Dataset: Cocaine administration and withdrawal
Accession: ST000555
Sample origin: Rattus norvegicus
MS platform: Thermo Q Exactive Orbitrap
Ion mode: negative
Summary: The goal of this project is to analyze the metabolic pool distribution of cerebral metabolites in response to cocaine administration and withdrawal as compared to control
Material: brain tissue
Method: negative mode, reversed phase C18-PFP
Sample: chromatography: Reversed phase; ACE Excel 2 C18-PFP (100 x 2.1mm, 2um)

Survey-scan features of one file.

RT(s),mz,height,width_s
219,805.8,1.2e4,4
220,410.3,5.0e4,3
220,828.2,1.1e4,3
220,271.1,1.0e4,2
220,336.3,7.5e3,3
220,856.9,3.5e4,3
220,955.2,1.7e4,3
220,942.8,1.1e4,3
220,587.3,7.6e3,2
221,916.3,3.5e4,3
221,898.8,2.5e4,2
221,903.4,2.2e4,2
221,927.2,1.0e4,3
222,933.8,5.0e4,4
222,944.7,2.0e4,3
222,405.2,1.3e4,4
222,830.8,1.2e4,4
222,197.1,1.1e4,3
222,802.2,7.9e3,3
222,243.2,7.0e3,5
222,408.2,6.9e3,3
222,623.2,6.9e3,3
222,143.1,1.8e4,4
222,961.7,8.8e3,2
223,853.0,3.2e4,3
223,682.4,1.7e4,3
223,726.7,1.4e4,3
223,896.6,8.8e3,3
223,430.3,7.1e3,6
224,777.6,2.5e4,3
224,358.2,9.5e3,2
224,993.4,7.0e3,4
224,705.2,2.1e4,2
224,621.7,6.8e3,2
225,879.3,9.1e3,3
225,257.2,3.4e4,2
225,806.2,3.2e4,2
225,997.9,3.0e4,3
225,589.3,1.0e4,3
225,283.3,7.8e3,3
225,755.6,7.2e3,4
225,998.4,2.1e4,3
225,905.3,1.3e4,3
226,751.5,2.3e4,2
226,601.1,1.4e4,4
226,801.9,1.3e4,4
226,802.2,3.4e4,3
226,241.1,1.9e4,2
227,641.7,2.2e4,3
227,820.5,1.7e4,4
227,502.2,7.8e3,2
227,747.3,7.5e3,2
227,250.6,7.0e3,4
228,198.2,1.2e4,2
228,397.2,9.1e3,2
228,850.6,6.6e3,3
228,687.4,1.5e4,2
228,969.4,1.2e4,4
228,226.6,8.1e3,2
228,454.2,7.5e3,2
229,614.9,4.3e4,2
229,780.0,1.8e4,2
229,819.8,9.4e3,4
229,795.9,7.0e3,1
229,887.5,1.2e4,4
229,888.5,1.1e4,3
229,950.2,7.0e3,2
229,764.4,7.0e3,4
230,917.5,8.8e3,4
230,657.4,7.6e3,3
230,888.0,3.8e4,3
230,532.4,1.7e4,2
230,439.3,7.9e3,6
231,987.6,2.6e4,3
231,281.2,1.4e4,3
231,698.2,1.2e4,2
231,998.6,1.1e4,4
231,666.3,9.7e3,6
231,770.6,9.0e3,2
231,996.0,7.9e3,3
231,860.5,1.1e4,4
231,494.3,9.6e3,2
231,601.4,8.4e3,3
231,249.1,7.0e3,3
232,364.2,2.1e4,2
232,999.0,1.9e4,3
232,708.2,1.3e4,2
232,749.1,4.0e4,2
232,762.8,2.1e4,3
232,609.9,1.9e4,2
232,599.0,1.6e4,2
232,744.8,1.2e4,4
232,792.9,8.7e3,3
233,346.2,2.1e4,2
233,363.2,9.9e3,2
233,570.2,8.9e3,4
233,477.4,3.3e4,2
233,813.4,2.8e4,2
233,650.5,2.6e4,3
233,834.5,1.0e4,4
233,430.3,8.4e3,3
233,499.3,7.8e3,2
234,636.3,1.5e4,3
234,813.9,8.4e3,4
234,411.2,1.1e4,2
235,885.1,3.8e4,2
235,250.7,2.9e4,2
235,597.6,1.4e4,3
235,809.5,1.1e4,3
236,863.8,4.9e4,3
236,692.5,2.3e4,2
236,776.4,1.9e4,3
236,373.3,1.1e4,3
236,586.3,7.0e3,4
236,309.2,7.0e3,3
236,781.9,6.8e3,3
236,150.0,7.0e3,2
236,228.2,6.9e3,3
236,639.5,6.6e3,2
237,680.7,1.5e4,2
237,907.1,1.5e4,2
237,980.7,4.9e4,2
237,680.2,3.3e4,4
237,629.7,2.5e4,3
237,907.7,1.5e4,3
237,975.5,1.2e4,4
237,849.6,8.0e3,5
238,787.2,3.0e4,3
238,731.0,2.5e4,2
238,265.1,2.0e4,2
238,837.8,1.5e4,3
238,991.9,1.4e4,4
238,411.3,1.2e4,2
238,670.9,8.0e3,3
238,584.5,7.7e3,4
238,670.3,5.6e4,2
238,838.2,4.9e4,4
238,974.8,2.1e4,3
238,834.1,2.0e4,4
239,242.2,1.7e4,2
239,838.7,1.5e4,2
239,783.7,7.2e3,4
239,469.3,7.0e3,2
239,274.2,1.4e4,2
239,834.8,1.3e4,5
240,669.7,7.8e3,4
240,862.9,2.5e4,3
240,444.3,1.8e4,2
240,896.8,1.1e4,3
240,850.6,9.3e3,3
240,298.2,8.2e3,2
241,350.3,8.2e3,3
241,458.4,7.5e3,3
242,766.2,3.3e4,2
242,883.5,2.9e4,3
242,697.7,2.3e4,3
242,392.3,1.7e4,2
242,574.8,1.2e4,4
242,680.2,6.9e3,2
242,574.5,1.2e4,3
242,791.4,1.1e4,3
242,806.7,1.1e4,3
242,282.1,8.9e3,2
242,730.3,7.6e3,4
243,805.7,1.2e4,2
243,332.2,3.2e4,2
243,776.8,1.5e4,4
243,780.9,1.5e4,3
243,442.3,1.3e4,2
243,794.3,1.1e4,2
243,415.3,9.0e3,4
243,795.0,7.4e3,3
243,974.5,6.5e3,4
244,845.2,2.7e4,2
244,940.6,1.1e4,4
244,469.3,8.0e3,4
244,827.5,4.9e4,3
244,355.2,1.4e4,3
244,204.1,1.0e4,3
244,456.3,8.3e3,2
244,676.2,8.0e3,2
245,828.3,9.5e3,3
245,317.2,7.5e3,4
245,155.2,1.8e4,2
245,410.2,1.5e4,2
245,253.0,7.5e3,2
246,271.2,1.4e4,2
246,952.4,6.5e3,3
246,531.3,2.8e4,3
246,592.9,1.2e4,2
246,321.2,1.0e4,2
246,983.7,9.8e3,2
246,399.3,8.7e3,2
246,571.2,7.3e3,4
247,997.4,5.7e4,2
247,444.3,5.0e4,2
247,838.7,2.4e4,3
247,655.3,8.7e3,4
248,274.2,2.3e4,2
248,679.8,2.3e4,3
248,143.1,1.5e4,5
248,628.8,9.9e3,5
248,655.6,8.5e3,2
248,767.4,8.3e3,2
248,782.4,6.8e3,2
248,870.2,5.6e4,3
248,594.3,5.1e4,2
248,906.5,4.7e4,2
248,296.7,4.3e4,2
248,819.4,1.8e4,2
248,141.1,1.5e4,2
248,628.9,1.5e4,3
248,839.2,1.5e4,4
248,879.7,1.1e4,4
248,442.3,1.0e4,3
248,616.4,9.4e3,2
249,696.0,1.2e4,2
249,768.6,1.1e4,2
249,197.1,1.0e4,3
249,395.2,6.9e3,2
249,410.3,4.4e4,2
249,294.1,7.2e3,2
250,127.1,8.4e3,2
251,502.2,1.4e4,2
251,466.3,1.2e4,2
251,528.4,9.0e3,3
251,250.7,2.1e4,3
251,589.3,1.5e4,3
252,791.3,2.2e4,2
252,281.1,8.9e3,3
252,314.3,6.9e3,3
252,484.2,6.5e3,4
252,471.4,4.5e4,3
252,257.3,1.1e4,2
252,332.2,7.7e3,2
252,235.2,6.5e3,3
253,385.1,1.5e4,2
253,493.4,9.1e3,4
253,468.3,8.9e3,3
253,446.3,5.7e4,2
253,338.3,7.3e3,2
254,871.8,3.3e4,2
254,872.2,2.0e4,4
254,653.5,8.1e3,3
254,414.3,3.7e4,3
254,355.2,7.1e3,3
255,436.3,7.7e3,3
256,804.0,4.7e4,2
256,603.0,2.0e4,4
256,413.3,8.6e3,3
256,215.2,6.7e3,2
257,357.3,9.7e3,2
257,365.1,6.4e3,5
257,281.2,2.8e4,2
257,431.2,2.4e4,2
258,274.2,7.2e3,2
258,571.4,7.1e3,2
259,549.5,3.7e4,2
259,471.3,1.8e4,2
259,502.3,1.2e4,2
259,484.3,6.6e3,3
260,314.1,1.4e4,2
260,487.3,9.7e3,2
260,404.3,7.5e3,2
260,963.5,7.5e3,3
260,914.6,6.7e3,4
261,423.3,2.8e4,2
261,411.3,6.7e3,4
261,445.3,1.1e4,2
261,414.3,1.1e4,3
261,397.2,9.4e3,3
261,211.2,8.9e3,3
261,467.3,7.1e3,3
262,744.9,1.3e4,2
262,329.3,6.5e3,2
262,410.2,1.5e4,4
262,226.2,1.4e4,2
262,252.1,1.2e4,4
262,351.2,9.9e3,3
262,227.2,8.8e3,6
262,342.1,8.4e3,3
262,242.2,7.2e3,2
262,847.2,7.0e3,2
263,229.1,1.5e4,2
264,142.2,4.1e4,2
264,307.2,3.3e4,2
264,391.0,1.3e4,2
264,206.2,8.2e3,2
264,331.2,2.1e4,2
264,413.3,8.7e3,2
265,297.2,1.3e4,2
265,346.1,1.0e4,2
265,330.2,8.3e3,2
266,955.2,2.0e4,2
266,875.4,9.9e3,3
267,974.2,8.0e3,3
267,973.2,7.8e3,2
267,189.0,7.0e3,8
267,970.7,1.0e4,3
267,187.2,9.7e3,2
267,466.3,9.3e3,3
267,598.8,7.3e3,2
268,235.2,2.4e4,2
268,493.3,2.3e4,2
268,304.2,1.6e4,2
268,466.5,8.5e3,3
268,515.3,8.1e3,2
269,239.1,6.9e3,4
269,793.6,6.6e3,3
270,762.3,2.3e4,4
271,815.4,1.0e4,2
271,493.3,4.8e4,2
271,235.2,2.7e4,2
271,515.3,2.4e4,2
271,528.3,2.2e4,2
271,621.2,9.4e3,2
271,550.3,9.3e3,2
272,599.0,9.5e3,4
272,424.3,2.8e4,2
272,355.3,1.4e4,2
272,166.1,1.2e4,2
272,392.2,9.7e3,2
272,444.3,2.9e4,2
272,367.2,1.0e4,2
272,466.4,7.3e3,2
272,356.9,6.8e3,8
273,607.4,7.4e3,2
273,268.0,6.8e3,2
273,341.2,2.4e4,2
273,952.1,2.0e4,2
273,436.3,9.9e3,2
273,425.2,9.2e3,3
274,514.4,2.8e4,2
274,761.4,2.1e4,2
274,951.7,1.7e4,3
274,737.5,7.0e3,2
274,505.3,1.1e4,2
274,174.3,7.6e3,2
275,211.1,1.8e4,2
275,246.1,1.4e4,3
275,283.3,8.6e3,8
275,215.2,8.2e3,2
275,403.3,1.4e4,2
276,307.2,1.4e4,2
276,157.1,4.9e4,2
276,476.3,8.4e3,2
277,336.2,2.0e4,3
277,262.1,1.2e4,2
277,474.3,8.1e3,5
277,446.3,7.2e3,4
278,278.2,1.7e4,2
278,187.1,7.7e3,2
278,452.3,7.6e3,6
278,239.2,3.5e4,2
278,621.5,3.2e4,2
278,291.2,1.0e4,3
278,643.4,6.7e3,4
279,955.2,6.5e3,3
279,588.2,1.3e4,2
279,421.2,8.8e3,2
279,376.9,5.2e4,2
279,587.1,1.8e4,3
279,609.3,1.7e4,2
279,631.4,9.4e3,2
279,463.4,8.5e3,2
279,403.3,8.2e3,4
279,236.2,8.0e3,2
279,780.5,7.5e3,4
279,338.2,6.7e3,7
280,299.2,2.0e4,2
280,626.9,1.3e4,4
280,667.3,1.2e4,2
280,689.3,1.0e4,2
280,227.2,9.1e3,4
280,772.6,8.7e3,4
280,649.3,8.5e3,2
280,754.7,7.2e3,2
280,628.9,7.1e3,4
280,795.3,6.9e3,4
280,671.3,6.5e3,3
280,416.9,2.5e4,2
280,439.3,1.8e4,2
280,901.5,1.1e4,2
281,241.2,1.8e4,2
281,523.1,7.1e3,3
281,414.4,6.8e3,3
281,375.1,7.1e3,2
282,424.3,8.5e3,4
283,335.2,4.6e4,2
283,167.0,1.3e4,12
283,364.2,3.9e4,2
283,253.2,8.3e3,2
283,492.2,8.2e3,2
283,382.2,6.4e3,3
284,315.2,1.2e4,3
284,339.3,8.5e3,3
284,250.3,7.7e3,7
284,357.3,1.4e4,3
284,271.2,9.8e3,2
284,440.9,7.0e3,3
